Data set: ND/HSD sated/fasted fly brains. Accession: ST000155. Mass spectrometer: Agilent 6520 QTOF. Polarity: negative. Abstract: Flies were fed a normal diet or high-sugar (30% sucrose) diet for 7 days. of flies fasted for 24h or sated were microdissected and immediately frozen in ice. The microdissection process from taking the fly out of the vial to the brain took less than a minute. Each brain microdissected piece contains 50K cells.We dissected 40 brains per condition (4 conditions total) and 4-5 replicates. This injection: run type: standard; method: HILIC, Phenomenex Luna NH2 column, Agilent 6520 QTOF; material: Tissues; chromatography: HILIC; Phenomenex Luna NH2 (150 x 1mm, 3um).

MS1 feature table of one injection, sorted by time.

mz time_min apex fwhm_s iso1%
413.822 21.44 8.6e2 19 -
494.938 21.44 6.6e2 37 -
491.795 21.44 6.3e2 15 -
275.883 21.44 5.8e2 5 -
364.887 21.46 1.0e3 16 -
490.803 21.46 9.7e2 34 -
596.802 21.46 7.4e2 34 -
657.791 21.47 6.1e2 18 -
283.264 21.49 5.6e2 17 -
655.791 21.49 5.3e2 20 -
276.880 21.51 5.5e2 23 -
296.879 21.52 6.2e2 9 -
537.802 21.52 6.0e2 9 -
399.864 21.52 5.8e2 9 -
212.913 21.54 9.3e2 18 -
171.139 21.54 7.4e2 55 -
595.779 21.54 6.7e2 13 -
255.233 21.57 1.0e3 50 -
186.983 21.57 9.2e2 9 -
330.904 21.57 7.8e2 7 -
147.031 21.61 1.3e3 7 -
374.855 21.61 9.4e2 81 -
358.877 21.61 9.4e2 16 -
371.975 21.62 1.2e3 15 -
502.926 21.62 5.8e2 9 -
173.077 21.64 1.2e3 21 -
450.948 21.64 1.2e3 13 -
380.908 21.64 1.1e3 10 -
270.932 21.64 6.6e2 6 -
138.938 21.66 1.2e3 40 -
134.037 21.67 1.4e3 8 -
165.135 21.67 1.1e3 17 -
330.907 21.67 8.6e2 7 -
179.031 21.67 7.7e2 5 -
198.954 21.69 8.6e2 17 -
196.037 21.69 8.3e2 14 -
508.946 21.69 7.1e2 10 -
199.044 21.71 1.0e3 7 -
399.860 21.71 6.4e2 7 -
310.005 21.71 6.3e2 9 -
175.952 21.71 5.6e2 5 -
417.098 21.72 1.4e3 10 -
656.791 21.72 1.1e3 58 -
237.007 21.72 6.9e2 7 -
152.046 21.74 6.7e2 12 -
534.942 21.77 1.3e3 19 -
554.820 21.77 6.2e2 6 -
984.002 21.77 6.2e2 27 -
248.974 21.77 5.9e2 10 -
416.872 21.79 9.9e2 57 -
198.954 21.79 9.7e2 24 -
366.936 21.79 9.1e2 7 -
208.068 21.79 5.4e2 6 -
186.979 21.81 1.2e3 13 -
115.077 21.81 7.9e2 15 -
444.910 21.81 6.0e2 9 -
595.775 21.82 6.7e2 8 -
174.060 21.82 6.0e2 7 -
150.936 21.84 1.1e3 12 -
275.021 21.84 6.2e2 8 -
533.815 21.87 8.4e2 19 -
416.954 21.87 5.7e2 8 -
176.933 21.89 1.3e3 12 -
260.919 21.89 1.3e3 50 -
496.893 21.89 1.3e3 11 -
171.138 21.89 6.7e2 11 -
550.774 21.89 5.4e2 10 -
150.938 21.91 1.2e3 23 -
196.905 21.91 1.2e3 12 -
262.963 21.91 1.2e3 10 -
212.910 21.91 1.1e3 15 -
496.900 21.91 9.3e2 9 -
248.972 21.91 7.5e2 64 -
325.951 21.91 5.9e2 7 -
492.797 21.91 5.5e2 24 -
1000.925 21.92 1.4e3 120 -
413.871 21.92 1.0e3 33 -
499.842 21.94 7.8e2 75 -
329.029 21.94 7.4e2 29 -
431.837 21.94 5.9e2 15 -
656.792 21.96 1.1e3 31 -
379.905 21.96 6.2e2 6 -
354.858 21.97 8.3e2 22 -
432.829 21.97 6.5e2 41 -
350.855 21.97 5.8e2 15 -
285.099 21.97 5.3e2 44 -
176.976 21.99 8.5e2 8 -
550.767 22.01 6.9e2 40 -
655.794 22.01 6.2e2 34 -
276.879 22.01 5.5e2 37 -
416.869 22.02 1.1e3 22 -
499.840 22.02 7.0e2 8 -
501.835 22.02 6.6e2 18 -
171.137 22.02 6.4e2 9 -
734.768 22.02 6.3e2 45 -
716.763 22.02 5.6e2 25 -
431.828 22.02 5.5e2 9 -
318.888 22.04 1.4e3 82 -
372.863 22.04 1.0e3 18 -
596.814 22.04 7.9e2 21 -
330.904 22.04 7.5e2 9 -
196.932 22.04 5.6e2 10 -
984.003 22.07 6.0e2 42 -
314.893 22.09 9.2e2 31 -
640.781 22.09 6.1e2 12 -
956.975 22.12 1.2e3 37 -
254.958 22.12 8.8e2 51 -
1030.013 22.12 8.3e2 22 -
968.003 22.12 6.0e2 16 -
435.083 22.12 5.7e2 5 -
254.907 22.14 1.3e3 63 -
272.886 22.14 8.5e2 7 -
554.810 22.14 5.3e2 14 -
324.930 22.16 1.3e3 4 -
497.897 22.17 1.1e3 13 -
325.931 22.17 9.1e2 11 -
557.867 22.17 8.8e2 11 -
427.903 22.17 6.9e2 6 -
575.872 22.17 6.1e2 10 -
456.966 22.17 5.7e2 9 -
339.893 22.19 7.3e2 17 -
1030.007 22.19 6.3e2 11 -
275.880 22.19 6.0e2 22 -
478.884 22.21 1.2e3 7 -
416.873 22.21 8.6e2 25 -
383.899 22.21 7.4e2 11 -
402.907 22.22 1.1e3 12 -
419.919 22.22 9.9e2 13 37
461.878 22.22 7.3e2 11 -
595.778 22.22 6.1e2 6 -
211.917 22.22 5.4e2 10 -
691.974 22.24 8.7e2 56 -
441.876 22.26 9.5e2 13 -
198.954 22.26 8.6e2 13 -
176.043 22.26 8.0e2 6 -
174.058 22.26 6.3e2 10 -
186.975 22.27 1.1e3 15 -
580.813 22.27 9.8e2 51 37
441.871 22.29 9.8e2 61 -
330.905 22.29 8.5e2 10 -
208.071 22.29 7.3e2 47 -
330.850 22.29 7.2e2 6 -
123.035 22.29 5.5e2 6 -
313.904 22.31 6.3e2 17 -
416.270 22.31 5.3e2 31 -
176.045 22.32 1.1e3 93 -
996.018 22.32 1.0e3 11 -
59.015 22.32 6.7e2 46 -
638.782 22.34 1.3e3 50 -
196.907 22.34 1.2e3 18 -
165.135 22.34 1.0e3 31 -
134.971 22.34 8.2e2 35 -
167.021 22.34 7.9e2 9 -
252.923 22.34 7.6e2 14 -
613.779 22.34 5.6e2 9 -
285.047 22.34 5.5e2 38 -
415.869 22.36 1.2e3 6 -
455.833 22.36 1.1e3 27 -
630.792 22.36 6.6e2 39 -
432.826 22.36 6.3e2 9 -
374.853 22.37 8.2e2 40 -
94.981 22.37 8.0e2 28 -
456.959 22.37 5.4e2 17 -
295.889 22.39 5.3e2 7 -
596.805 22.41 1.1e3 28 40
364.978 22.41 5.3e2 16 -
150.937 22.42 1.3e3 21 -
638.778 22.42 1.2e3 5 -
413.876 22.42 9.6e2 8 -
152.932 22.42 7.3e2 56 -
366.899 22.42 5.3e2 8 -
275.881 22.44 7.1e2 27 -
167.025 22.44 7.0e2 14 -
502.837 22.44 6.0e2 38 -
339.898 22.46 6.0e2 11 -
559.803 22.46 5.6e2 5 -
296.880 22.46 5.5e2 8 -
212.913 22.47 1.3e3 49 -
413.858 22.47 1.1e3 10 -
499.847 22.47 9.8e2 23 -
760.768 22.47 7.8e2 48 -
208.067 22.47 7.8e2 26 -
759.768 22.47 6.7e2 51 -
478.847 22.47 6.2e2 7 -
683.791 22.47 5.9e2 24 -
143.107 22.49 6.8e2 25 -
317.890 22.49 5.8e2 6 -
672.757 22.49 5.4e2 8 -
329.028 22.51 7.3e2 21 -
373.861 22.51 5.3e2 34 -
174.058 22.52 7.2e2 10 -
392.852 22.52 6.1e2 4 -
435.085 22.52 5.5e2 24 -
332.884 22.52 5.4e2 9 -
354.857 22.54 1.2e3 23 -
364.889 22.55 1.2e3 36 -
640.782 22.55 6.2e2 8 -
630.792 22.57 8.0e2 26 -
580.818 22.59 1.0e3 11 -
295.887 22.59 5.3e2 15 -
456.962 22.59 5.3e2 16 -
499.840 22.60 9.6e2 19 -
198.954 22.60 8.9e2 23 -
595.775 22.62 1.0e3 6 -
682.790 22.62 9.3e2 41 -
377.991 22.62 6.6e2 13 -
381.906 22.62 5.7e2 27 -
390.869 22.62 5.5e2 12 -
176.930 22.64 1.2e3 63 -
212.916 22.64 8.9e2 14 -
314.894 22.64 8.6e2 15 -
330.846 22.64 6.0e2 8 -
958.973 22.64 5.3e2 13 -
260.919 22.65 1.2e3 44 -
353.857 22.65 1.1e3 59 -
1030.014 22.65 7.8e2 51 -
141.016 22.65 7.2e2 24 -
499.844 22.67 9.7e2 9 -
134.973 22.67 8.4e2 11 -
672.755 22.67 7.9e2 38 -
551.818 22.67 5.3e2 25 -
287.912 22.69 9.5e2 17 -
271.879 22.69 6.8e2 6 -
372.966 22.69 6.0e2 9 -
447.999 22.70 9.0e2 13 -
168.962 22.70 7.8e2 38 -
538.805 22.70 6.1e2 17 -
313.904 22.70 5.3e2 9 -
330.905 22.72 1.1e3 32 -
477.840 22.72 1.1e3 67 -
501.840 22.72 9.3e2 71 -
595.793 22.72 9.1e2 11 -
516.801 22.72 8.0e2 12 -
143.109 22.72 7.1e2 16 -
681.795 22.72 6.2e2 35 -
350.852 22.72 5.7e2 12 -
196.905 22.74 1.3e3 18 -
400.865 22.74 6.6e2 18 -
448.004 22.75 1.1e3 11 -
339.900 22.75 8.9e2 14 -
463.980 22.75 7.7e2 11 -
550.768 22.75 7.3e2 24 -
708.772 22.75 6.7e2 58 56
296.878 22.75 6.3e2 6 -
276.928 22.75 5.9e2 22 -
295.888 22.75 5.7e2 10 -
371.868 22.77 1.4e3 137 -
380.905 22.77 1.3e3 68 -
593.777 22.77 7.2e2 45 -
735.765 22.77 5.7e2 37 -
350.858 22.77 5.6e2 14 -
614.786 22.77 5.5e2 21 -
209.935 22.79 5.5e2 35 -
137.937 22.80 1.3e3 61 -
691.972 22.80 7.5e2 23 -
319.888 22.82 5.9e2 35 -
372.972 22.82 5.3e2 10 -
1000.930 22.84 9.8e2 21 -
235.919 22.84 6.8e2 15 -
492.797 22.84 6.7e2 47 -
726.788 22.84 5.3e2 46 -
658.785 22.85 8.2e2 18 -
637.785 22.85 7.2e2 57 -
551.818 22.85 6.1e2 12 -
356.846 22.85 6.0e2 37 -
186.978 22.87 1.3e3 24 -
354.854 22.87 1.2e3 27 -
838.745 22.87 6.6e2 39 58
364.889 22.89 1.3e3 36 -
596.798 22.89 1.0e3 11 -
276.882 22.89 7.7e2 12 -
550.773 22.89 6.8e2 8 -
456.965 22.89 6.4e2 10 -
716.761 22.89 6.3e2 35 -
494.937 22.89 5.5e2 19 -
255.233 22.90 9.2e2 85 -
171.139 22.90 6.6e2 37 -
502.836 22.90 6.5e2 20 -
614.779 22.90 5.7e2 8 -
340.889 22.90 5.4e2 11 -
287.909 22.92 7.5e2 17 -
313.902 22.92 6.9e2 32 -
177.042 22.92 5.4e2 14 -
295.891 22.92 5.3e2 17 -
330.847 22.94 7.6e2 6 -
682.792 22.95 8.6e2 9 -
252.922 22.95 7.5e2 12 -
134.969 22.97 8.9e2 7 -
537.806 22.97 8.3e2 54 -
622.816 22.97 7.5e2 7 -
374.856 23.00 1.4e3 38 -
1002.922 23.02 1.2e3 83 -
691.971 23.02 8.4e2 4 -
276.931 23.02 7.2e2 19 -
984.000 23.02 6.5e2 5 -
459.830 23.02 5.9e2 23 -
373.863 23.04 5.3e2 12 -
491.799 23.05 7.4e2 13 -
492.804 23.05 5.9e2 8 -
248.974 23.05 5.3e2 24 -
275.882 23.07 5.7e2 10 -
271.880 23.07 5.6e2 12 -
254.958 23.09 7.9e2 5 -
550.768 23.09 6.7e2 11 -
614.785 23.09 6.2e2 14 -
397.043 23.09 5.4e2 12 -
435.084 23.10 6.0e2 31 -
314.895 23.12 9.7e2 8 -
682.785 23.12 8.3e2 11 -
317.892 23.12 5.9e2 16 -
350.855 23.14 5.8e2 16 -
175.955 23.14 5.7e2 19 -
233.061 23.14 5.3e2 8 -
491.803 23.15 7.2e2 20 -
1000.919 23.17 9.8e2 23 -
478.835 23.17 7.4e2 48 -
550.765 23.17 7.0e2 6 -
716.754 23.17 5.8e2 10 -
404.975 23.19 9.6e2 7 -
366.989 23.19 8.4e2 14 -
431.834 23.19 8.3e2 82 -
285.045 23.19 6.3e2 7 -
291.087 23.19 6.2e2 29 -
581.816 23.19 5.6e2 60 -
134.974 23.20 1.0e3 14 -
317.890 23.20 5.8e2 38 -
956.979 23.22 9.1e2 16 -
285.049 23.22 6.8e2 39 -
270.929 23.24 6.9e2 10 -
597.811 23.24 6.3e2 15 -
276.878 23.24 5.7e2 12 -
59.015 23.25 6.7e2 59 -
1000.932 23.27 9.4e2 9 -
358.880 23.29 1.4e3 88 -
165.136 23.29 6.1e2 58 -
555.811 23.30 6.0e2 28 -
354.856 23.32 1.0e3 36 -
314.894 23.32 7.9e2 11 -
176.981 23.32 7.7e2 9 -
283.264 23.32 5.8e2 27 -
329.030 23.32 5.5e2 29 -
520.846 23.34 1.1e3 79 -
254.959 23.34 7.5e2 9 -
208.068 23.35 6.4e2 8 -
726.787 23.35 5.7e2 16 -
150.938 23.37 1.3e3 76 -
657.792 23.37 1.2e3 79 -
621.822 23.37 8.8e2 22 -
198.957 23.37 8.2e2 35 -
152.930 23.39 8.2e2 31 -
330.845 23.39 7.0e2 16 -
390.866 23.39 6.9e2 7 -
733.765 23.39 6.8e2 117 -
538.802 23.39 6.1e2 34 -
337.061 23.39 5.4e2 17 -
432.831 23.40 1.0e3 82 -
691.975 23.40 8.5e2 23 -
413.823 23.42 1.3e3 8 -
413.874 23.42 1.2e3 8 -
197.039 23.42 9.1e2 56 -
295.887 23.42 7.4e2 30 -
544.844 23.42 6.8e2 24 -
484.876 23.42 5.3e2 6 -
364.889 23.45 1.2e3 112 -
379.908 23.45 8.6e2 87 -
252.923 23.45 7.0e2 18 -
364.976 23.45 5.7e2 18 -
313.895 23.45 5.6e2 9 -
340.896 23.45 5.5e2 15 -
348.862 23.45 5.4e2 11 -
658.793 23.47 8.8e2 75 -
356.849 23.47 6.3e2 26 -
216.918 23.47 6.3e2 14 -
374.851 23.50 1.0e3 14 -
521.841 23.50 5.7e2 27 -
152.933 23.52 7.6e2 22 -
699.784 23.52 5.8e2 7 -
441.874 23.54 1.4e3 15 -
312.980 23.54 5.9e2 4 -
198.953 23.55 9.2e2 13 -
690.763 23.55 7.1e2 38 -
276.878 23.57 6.3e2 10 -
786.755 23.57 5.4e2 76 -
690.757 23.59 6.7e2 9 -
553.818 23.60 1.2e3 90 -
614.782 23.60 6.0e2 46 -
736.773 23.62 6.1e2 6 -
435.088 23.62 6.1e2 15 -
366.886 23.62 6.0e2 15 -
175.955 23.62 5.9e2 8 -
212.914 23.64 1.1e3 89 -
235.923 23.64 5.4e2 17 -
317.889 23.65 7.7e2 21 -
319.887 23.65 6.5e2 18 -
141.018 23.65 5.8e2 20 -
216.915 23.65 5.7e2 11 -
275.882 23.67 7.2e2 33 -
171.138 23.67 6.2e2 16 -
283.265 23.67 5.9e2 28 -
392.857 23.67 5.7e2 45 -
